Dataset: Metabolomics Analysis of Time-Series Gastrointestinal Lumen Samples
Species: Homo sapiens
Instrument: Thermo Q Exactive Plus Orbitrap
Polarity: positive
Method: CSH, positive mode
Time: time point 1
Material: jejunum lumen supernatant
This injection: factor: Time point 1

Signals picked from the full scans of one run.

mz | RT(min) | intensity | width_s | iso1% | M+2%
424.8981 | 5.44 | 2.3e5 | 17 | - | -
252.0467 | 5.44 | 1.9e5 | 15 | - | -
278.8944 | 5.44 | 1.8e5 | 14 | - | -
608.8790 | 5.44 | 1.5e5 | 16 | - | -
284.9114 | 5.44 | 1.4e5 | 5 | - | -
140.0687 | 5.44 | 1.1e5 | 3 | - | -
321.2609 | 5.44 | 7.8e4 | 10 | - | -
228.2335 | 5.44 | 7.6e4 | 5 | - | -
304.8956 | 5.44 | 7.5e4 | 6 | - | -
546.8329 | 5.44 | 7.2e4 | 5 | - | -
530.8623 | 5.44 | 1.2e5 | 9 | - | -
318.2417 | 5.45 | 2.4e5 | 18 | 15 | -
173.0791 | 5.46 | 1.9e5 | 14 | - | -
336.2521 | 5.46 | 1.7e5 | 11 | - | -
258.1507 | 5.46 | 1.6e5 | 14 | - | -
478.8453 | 5.46 | 1.1e5 | 5 | - | -
352.2473 | 5.46 | 1.0e5 | 5 | - | -
598.8498 | 5.47 | 1.2e5 | 4 | - | -
160.0316 | 5.47 | 9.0e4 | 2 | - | -
214.9531 | 5.47 | 8.8e4 | 6 | - | -
213.2329 | 5.47 | 8.3e4 | 4 | - | -
214.0644 | 5.47 | 1.7e5 | 5 | - | -
243.9425 | 5.47 | 1.0e5 | 3 | - | -
215.1508 | 5.47 | 7.3e4 | 12 | - | -
159.0271 | 5.48 | 1.3e5 | 34 | - | -
225.1968 | 5.49 | 1.6e5 | 14 | - | -
130.1617 | 5.49 | 9.7e4 | 8 | - | -
731.6084 | 5.49 | 7.7e4 | 6 | - | -
297.2913 | 5.50 | 1.5e5 | 27 | - | -
416.3749 | 5.50 | 1.4e5 | 7 | - | -
448.3518 | 5.50 | 9.0e4 | 17 | - | -
234.1161 | 5.50 | 8.7e4 | 5 | - | -
548.4694 | 5.50 | 1.3e5 | 3 | - | -
209.2020 | 5.50 | 8.8e4 | 20 | - | -
279.2333 | 5.50 | 8.2e4 | 7 | - | -
228.1970 | 5.50 | 7.9e4 | 13 | - | -
142.9967 | 5.51 | 2.5e5 | 102 | - | -
450.3593 | 5.51 | 2.1e5 | 8 | - | -
291.2440 | 5.51 | 1.2e5 | 6 | - | -
399.3960 | 5.51 | 9.8e4 | 6 | - | -
375.3231 | 5.51 | 9.4e4 | 3 | - | -
142.0043 | 5.52 | 3.4e5 | 5 | - | -
187.0623 | 5.52 | 3.3e5 | 54 | - | -
383.3648 | 5.52 | 1.8e5 | 3 | - | -
196.1598 | 5.52 | 1.7e5 | 43 | - | -
385.3805 | 5.52 | 1.3e5 | 2 | - | -
158.0199 | 5.52 | 1.2e5 | 17 | - | -
520.4378 | 5.52 | 1.2e5 | 3 | - | -
252.2330 | 5.52 | 1.0e5 | 4 | - | -
170.1180 | 5.52 | 9.6e4 | 5 | - | -
775.5394 | 5.53 | 4.8e5 | 5 | 21 | -
717.5931 | 5.53 | 4.7e5 | 5 | 48 | -
1524.0761 | 5.53 | 4.4e5 | 4 | 117 | 43
795.5852 | 5.53 | 2.5e5 | 3 | - | -
144.8814 | 5.53 | 2.4e5 | 4 | - | -
1547.0609 | 5.53 | 2.2e5 | 4 | 49 | -
1569.0420 | 5.53 | 2.1e5 | 5 | 58 | -
359.3282 | 5.53 | 2.1e5 | 6 | - | -
301.1955 | 5.53 | 2.0e5 | 50 | - | -
824.6413 | 5.53 | 2.0e5 | 3 | 51 | -
298.2752 | 5.53 | 1.7e5 | 7 | - | -
304.1745 | 5.53 | 1.0e5 | 7 | - | -
192.3922 | 5.53 | 8.6e4 | 3 | - | -
315.2112 | 5.54 | 2.0e5 | 8 | - | -
196.1198 | 5.54 | 1.1e5 | 2 | - | -
465.3784 | 5.54 | 2.9e5 | 9 | - | -
864.5067 | 5.54 | 2.2e5 | 7 | - | -
138.1282 | 5.54 | 1.9e5 | 12 | - | -
294.2440 | 5.54 | 1.8e5 | 7 | - | -
1181.7775 | 5.54 | 1.7e5 | 4 | 144 | -
1519.1189 | 5.54 | 1.5e5 | 3 | - | -
144.8850 | 5.54 | 1.4e5 | 4 | - | -
789.5016 | 5.54 | 1.2e5 | 3 | - | -
312.2546 | 5.54 | 1.1e5 | 3 | - | -
308.2082 | 5.54 | 9.3e4 | 6 | - | -
343.3330 | 5.55 | 3.8e5 | 7 | - | -
1546.0580 | 5.55 | 3.0e5 | 4 | - | -
494.4131 | 5.55 | 2.6e5 | 9 | - | -
241.1744 | 5.55 | 2.4e5 | 15 | - | -
371.3170 | 5.55 | 2.4e5 | 33 | 18 | -
1568.0392 | 5.55 | 2.1e5 | 5 | - | -
214.0678 | 5.55 | 2.0e5 | 20 | - | -
562.5216 | 5.55 | 1.8e5 | 2 | 24 | -
857.4863 | 5.55 | 1.6e5 | 3 | - | -
327.2910 | 5.55 | 1.5e5 | 4 | - | -
1220.8374 | 5.55 | 1.2e5 | 2 | - | -
158.1909 | 5.55 | 1.2e5 | 7 | - | -
782.5932 | 5.55 | 1.1e5 | 3 | - | -
415.2129 | 5.55 | 1.1e5 | 2 | - | -
790.5034 | 5.55 | 1.0e5 | 4 | - | -
278.2490 | 5.55 | 9.5e4 | 6 | - | -
145.1325 | 5.55 | 9.2e4 | 4 | - | -
475.4163 | 5.56 | 3.6e5 | 3 | - | -
438.3500 | 5.56 | 3.3e5 | 9 | - | -
576.5377 | 5.56 | 1.9e5 | 3 | - | -
239.1495 | 5.56 | 1.1e5 | 10 | - | -
460.2713 | 5.56 | 1.0e5 | 6 | - | -
196.1803 | 5.57 | 1.7e5 | 5 | - | -
401.3750 | 5.57 | 9.9e4 | 4 | - | -
357.3123 | 5.57 | 9.3e4 | 6 | - | -
863.5034 | 5.57 | 4.6e5 | 7 | - | -
341.3176 | 5.57 | 2.3e5 | 8 | - | -
192.1392 | 5.57 | 2.2e5 | 28 | - | -
283.2756 | 5.57 | 2.2e5 | 65 | - | -
350.2553 | 5.57 | 2.1e5 | 10 | - | -
1264.8985 | 5.57 | 2.0e5 | 2 | 63 | -
931.4908 | 5.57 | 1.9e5 | 4 | - | -
422.3280 | 5.57 | 1.9e5 | 7 | - | -
1221.8336 | 5.57 | 1.5e5 | 3 | - | -
853.4747 | 5.57 | 1.4e5 | 3 | - | -
419.3533 | 5.57 | 1.4e5 | 2 | - | -
366.3744 | 5.57 | 1.0e5 | 4 | - | -
397.3801 | 5.57 | 9.8e4 | 7 | - | -
999.4799 | 5.57 | 9.0e4 | 2 | - | -
1201.7858 | 5.58 | 2.7e5 | 4 | - | -
158.0357 | 5.58 | 1.0e5 | 2 | - | -
181.1703 | 5.58 | 8.7e4 | 3 | - | -
232.1151 | 5.59 | 1.1e5 | 21 | - | -
243.2441 | 5.59 | 8.3e4 | 3 | - | -
436.3290 | 5.60 | 1.8e5 | 29 | - | -
180.1026 | 5.60 | 1.5e5 | 5 | - | -
513.3725 | 5.61 | 4.8e5 | 3 | 51 | -
158.0635 | 5.61 | 8.4e4 | 12 | - | -
1215.7527 | 5.61 | 4.7e5 | 3 | 104 | 49
760.5877 | 5.61 | 2.4e5 | 5 | 67 | -
449.3389 | 5.61 | 2.2e5 | 10 | 22 | -
887.6773 | 5.61 | 1.3e5 | 2 | - | -
214.0747 | 5.63 | 5.0e5 | 61 | - | -
214.1095 | 5.63 | 3.4e5 | 24 | - | -
228.1056 | 5.63 | 3.0e5 | 150 | - | -
196.1803 | 5.63 | 1.7e5 | 8 | - | -
213.2286 | 5.63 | 1.5e5 | 14 | - | -
215.1058 | 5.63 | 1.2e5 | 7 | - | -
156.1389 | 5.64 | 7.9e4 | 12 | - | -
352.8989 | 5.64 | 2.8e5 | 26 | - | -
211.1944 | 5.64 | 1.6e5 | 9 | - | -
132.1388 | 5.64 | 8.3e4 | 5 | - | -
178.1233 | 5.65 | 1.1e5 | 15 | - | -
220.0517 | 5.66 | 1.4e5 | 9 | - | -
164.9307 | 5.66 | 9.2e4 | 6 | - | -
138.0919 | 5.67 | 1.1e5 | 7 | - | -
142.0010 | 5.67 | 8.2e4 | 13 | - | -
228.2334 | 5.67 | 9.3e4 | 15 | - | -
301.1485 | 5.68 | 8.2e4 | 6 | - | -
128.9539 | 5.68 | 7.5e4 | 3 | - | -
196.1620 | 5.69 | 1.3e5 | 8 | - | -
140.9978 | 5.69 | 1.2e5 | 9 | - | -
294.9399 | 5.70 | 2.6e5 | 25 | - | -
478.8451 | 5.70 | 1.1e5 | 4 | - | -
198.1343 | 5.70 | 9.2e4 | 17 | - | -
456.8575 | 5.70 | 9.1e4 | 3 | - | -
352.2473 | 5.70 | 9.0e4 | 4 | - | -
803.5464 | 5.70 | 4.1e5 | 23 | 72 | 20
320.2572 | 5.70 | 4.0e5 | 25 | 24 | -
563.4688 | 5.70 | 3.1e5 | 3 | 49 | -
430.2450 | 5.70 | 3.0e5 | 22 | - | -
225.2100 | 5.70 | 3.0e5 | 26 | - | -
217.1055 | 5.70 | 2.4e5 | 19 | - | -
415.2740 | 5.70 | 2.4e5 | 27 | - | -
585.4510 | 5.70 | 2.2e5 | 4 | 35 | -
173.0791 | 5.70 | 2.2e5 | 22 | - | -
608.5266 | 5.70 | 1.7e5 | 3 | - | -
650.5739 | 5.70 | 1.4e5 | 2 | - | -
140.0687 | 5.70 | 1.2e5 | 2 | - | -
538.5215 | 5.70 | 9.6e4 | 3 | - | -
220.1685 | 5.70 | 9.4e4 | 6 | - | -
227.9562 | 5.70 | 7.9e4 | 7 | - | -
412.8547 | 5.70 | 7.8e4 | 10 | - | -
434.0184 | 5.70 | 7.7e4 | 3 | - | -
424.8982 | 5.71 | 1.9e5 | 26 | - | -
522.5991 | 5.72 | 5.1e5 | 4 | 54 | -
196.1806 | 5.72 | 1.7e5 | 5 | - | -
560.5031 | 5.72 | 1.2e5 | 3 | - | -
546.8325 | 5.72 | 9.0e4 | 3 | - | -
215.1058 | 5.73 | 1.1e5 | 6 | - | -
157.0841 | 5.73 | 8.3e4 | 11 | - | -
284.9112 | 5.74 | 9.3e4 | 17 | - | -
198.1775 | 5.75 | 3.0e5 | 26 | - | -
214.1129 | 5.75 | 2.9e5 | 5 | - | -
214.0643 | 5.75 | 2.1e5 | 5 | - | -
180.1601 | 5.75 | 1.3e5 | 12 | - | -
214.1197 | 5.75 | 1.2e5 | 4 | - | -
166.0981 | 5.75 | 8.1e4 | 7 | - | -
260.1520 | 5.75 | 7.9e4 | 4 | - | -
220.9351 | 5.77 | 2.7e5 | 29 | - | -
278.8944 | 5.77 | 1.8e5 | 25 | - | -
200.1927 | 5.77 | 1.7e5 | 30 | - | -
196.1803 | 5.77 | 1.5e5 | 7 | - | -
398.8990 | 5.77 | 1.5e5 | 19 | - | -
556.8623 | 5.77 | 1.0e5 | 8 | - | -
786.6026 | 5.77 | 1.6e5 | 4 | - | -
195.1865 | 5.77 | 1.1e5 | 5 | - | -
644.8501 | 5.77 | 8.1e4 | 4 | - | -
186.0546 | 5.77 | 7.3e4 | 8 | - | -
258.1506 | 5.78 | 1.6e5 | 14 | - | -
198.1966 | 5.78 | 1.2e5 | 4 | - | -
158.0353 | 5.78 | 1.2e5 | 9 | - | -
462.8751 | 5.78 | 1.1e5 | 4 | - | -
218.1522 | 5.78 | 9.4e4 | 6 | - | -
304.8957 | 5.78 | 8.1e4 | 3 | - | -
